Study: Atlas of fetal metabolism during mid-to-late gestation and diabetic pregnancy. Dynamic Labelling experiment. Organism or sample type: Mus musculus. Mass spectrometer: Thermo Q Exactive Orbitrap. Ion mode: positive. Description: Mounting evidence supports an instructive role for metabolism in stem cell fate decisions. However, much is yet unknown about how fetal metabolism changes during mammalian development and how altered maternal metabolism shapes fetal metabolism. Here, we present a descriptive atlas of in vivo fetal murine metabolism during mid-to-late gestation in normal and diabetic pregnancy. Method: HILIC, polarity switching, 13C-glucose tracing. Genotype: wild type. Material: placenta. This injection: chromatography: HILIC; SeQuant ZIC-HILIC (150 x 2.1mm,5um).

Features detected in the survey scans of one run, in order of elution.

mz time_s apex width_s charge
294.0942 465 7.0e5 19 1
270.0636 465 4.7e5 19 1
290.0866 465 3.9e5 16 1
86.0605 465 3.7e5 16 -
326.1074 465 3.6e5 16 1
348.0887 465 2.9e5 16 1
168.0323 465 2.1e5 19 1
308.0972 465 1.9e5 16 -
575.1411 465 1.6e5 16 1
212.0865 465 1.6e5 32 -
276.0837 465 1.3e5 19 -
212.0842 465 1.3e5 54 -
118.0864 468 1.3e6 90 -
106.0501 468 4.2e5 16 1
282.2786 468 3.4e5 13 1
219.0971 468 2.9e5 13 1
310.0559 468 2.2e5 25 1
473.1186 468 1.7e5 16 1
152.0486 471 1.1e6 12 1
168.0435 471 4.0e5 16 -
171.1126 474 5.6e5 54 -
148.0602 477 1.5e7 16 1
130.0498 477 5.8e6 16 1
118.0612 477 5.5e6 13 1
102.0552 477 1.6e6 16 1
84.0449 477 1.3e6 16 1
216.0627 477 8.4e5 16 1
238.0445 477 2.8e5 13 -
329.1480 477 2.6e5 13 1
101.0348 477 1.6e5 13 -
192.0240 481 1.6e5 16 -
159.0762 484 3.4e6 16 1
176.1028 484 2.4e6 16 1
198.0845 484 4.1e5 13 -
113.0711 484 3.1e5 16 1
185.0704 487 2.2e5 12 -
184.0731 493 6.9e7 19 1
367.1385 493 1.9e6 16 1
399.1436 493 1.8e6 19 1
206.0550 493 1.7e6 19 1
134.0447 493 1.5e6 16 1
395.1603 493 6.1e5 19 1
88.0397 493 4.1e5 16 1
162.0759 493 4.0e5 19 1
124.9999 493 2.8e5 19 -
222.0287 493 2.2e5 19 -
144.0654 493 2.0e5 19 -
427.1052 493 2.0e5 13 1
116.0344 493 2.0e5 16 1
250.0929 493 1.7e5 19 -
389.1202 493 1.4e5 16 -
249.0535 493 1.3e5 16 -
284.0318 493 1.2e5 19 -
262.0501 496 2.3e6 25 1
358.1212 496 2.7e5 16 1
184.0799 496 2.0e5 25 -
336.1393 496 1.8e5 16 -
275.0520 499 4.9e5 19 1
297.0340 499 1.4e5 16 -
146.0269 502 3.9e5 13 1
126.1026 506 2.3e5 16 -
109.0763 506 1.3e5 20 -
98.9846 506 1.3e5 26 -
192.0322 509 7.7e5 20 1
357.1219 509 3.9e5 16 -
245.1127 509 1.8e5 13 1
195.0425 509 1.5e5 16 -
489.1135 512 1.7e6 13 1
276.1185 512 6.5e5 13 1
511.0955 512 2.8e5 16 1
112.0508 512 1.4e5 29 -
114.0915 516 1.7e5 20 -
325.0423 516 1.2e5 13 -
212.0433 522 2.5e6 13 1
79.0217 522 9.3e5 36 -
428.0357 522 7.5e5 16 1
204.0865 522 6.2e5 16 1
608.0875 522 5.3e5 16 1
231.0971 522 4.0e5 13 1
138.0548 522 2.5e5 16 1
630.0694 522 1.8e5 16 1
423.1298 522 1.7e5 13 -
216.0140 522 1.6e5 16 -
114.0663 525 2.1e5 23 1
323.1805 525 1.6e5 16 -
324.0582 525 1.2e5 13 -
309.1649 528 8.9e5 16 1
171.1126 528 6.3e5 62 -
291.1543 528 4.0e5 16 1
315.1850 528 2.8e5 16 -
234.0766 532 1.5e6 19 1
203.0524 532 2.8e5 13 -
142.0263 535 3.2e6 16 1
283.0448 535 1.2e6 16 1
424.0635 535 3.1e5 16 -
250.0504 535 3.0e5 19 1
104.1073 538 4.4e5 10 -
164.0081 538 4.3e5 20 1
114.0915 538 3.5e5 29 1
305.0267 538 3.1e5 20 -
353.1133 538 3.0e5 16 1
131.1179 538 2.9e5 16 1
276.1548 542 1.5e6 13 1
120.9662 542 1.2e5 26 -
147.1126 542 1.1e5 16 -
79.0217 545 1.1e6 29 -
338.0754 551 1.5e5 13 -
104.1072 555 3.6e7 17 1
113.1156 555 2.4e5 49 -
105.1042 555 1.2e5 17 -
88.0762 555 1.2e5 66 1
324.0583 561 1.4e5 16 1
337.1709 565 1.1e6 13 1
343.1911 565 3.3e5 13 -
309.1650 568 8.9e5 13 1
291.1544 568 3.4e5 13 1
310.1126 568 2.8e5 13 1
315.1851 568 2.5e5 13 1
282.2785 568 1.7e5 13 1
219.0049 568 1.3e5 16 1
295.1493 568 1.2e5 19 1
79.0218 571 9.9e5 23 -
508.0020 574 1.1e6 16 1
529.9841 574 2.1e5 16 1
175.1440 577 7.4e5 16 1
405.0086 577 5.8e5 13 1
291.1292 577 2.3e5 16 -
484.1155 577 1.7e5 20 1
243.0259 577 1.2e5 23 -
427.0941 590 2.3e5 17 -
261.0365 590 1.4e5 13 1
242.6415 594 3.9e5 17 2
283.0182 594 2.7e5 14 1
203.1501 597 1.3e6 17 1
277.1024 601 2.8e5 14 1
113.1156 601 2.0e5 21 -
112.0872 604 2.4e5 54 1
104.0709 604 1.9e5 90 -
171.1126 608 5.3e5 24 -
309.1649 608 1.2e5 31 1
160.0755 621 1.8e5 14 -
212.0948 632 2.0e7 20 1
613.1583 632 9.6e6 13 1
307.0827 632 2.7e6 13 2
79.0217 632 1.1e6 44 -
171.1126 632 8.7e5 67 1
711.1252 632 2.7e5 13 1
276.1952 632 2.5e5 518 1
113.1156 632 2.1e5 30 -
194.0844 632 2.0e5 37 -
308.0809 632 1.7e5 13 -
733.1076 632 1.2e5 13 -
484.1157 632 1.2e5 13 -
635.1400 635 1.1e6 16 1
160.0755 635 6.6e5 23 1
484.9748 635 1.2e5 16 1
189.1595 638 3.3e6 13 1
234.0766 638 1.1e6 81 1
250.0504 638 3.1e5 23 1
95.0607 638 1.2e5 27 -
657.1217 638 1.1e5 20 1
191.1387 648 4.8e5 17 1
95.0607 648 1.2e5 20 -
215.0157 651 6.1e5 17 1
236.9975 651 1.2e5 17 1
116.0707 655 9.8e5 20 1
133.0970 655 8.1e5 20 1
115.0867 655 2.7e5 20 1
79.0217 658 9.7e5 16 -
113.1156 658 1.8e5 47 -
444.0302 658 1.3e5 13 1
606.0827 658 1.1e5 13 1
189.1343 665 2.3e5 20 1
161.1282 675 3.2e6 17 1
79.0218 675 9.3e5 20 -
130.0862 675 4.7e5 20 1
95.0607 678 1.2e5 50 -
137.0708 681 1.1e6 17 1
79.0217 681 1.1e6 53 -
128.9535 688 1.4e5 70 -
251.1596 691 3.9e6 20 1
257.1796 691 1.2e6 20 1
233.1492 691 4.9e5 20 1
254.1696 691 2.3e5 17 1
234.1331 691 1.5e5 20 1
239.1692 691 1.4e5 20 -
215.1386 691 1.2e5 20 1
113.1155 695 1.7e5 23 -
84.0812 705 1.6e5 10 -
246.1807 708 1.1e6 16 1
325.1596 708 1.2e5 16 1
147.1126 715 1.1e7 20 1
130.0862 715 6.4e6 20 1
169.0945 715 8.9e5 20 1
84.0812 715 7.1e5 16 1
358.1997 715 6.9e5 16 1
148.1159 715 6.7e5 20 1
191.0764 715 5.3e5 23 1
129.1022 715 3.0e5 20 1
113.1156 715 1.6e5 39 -
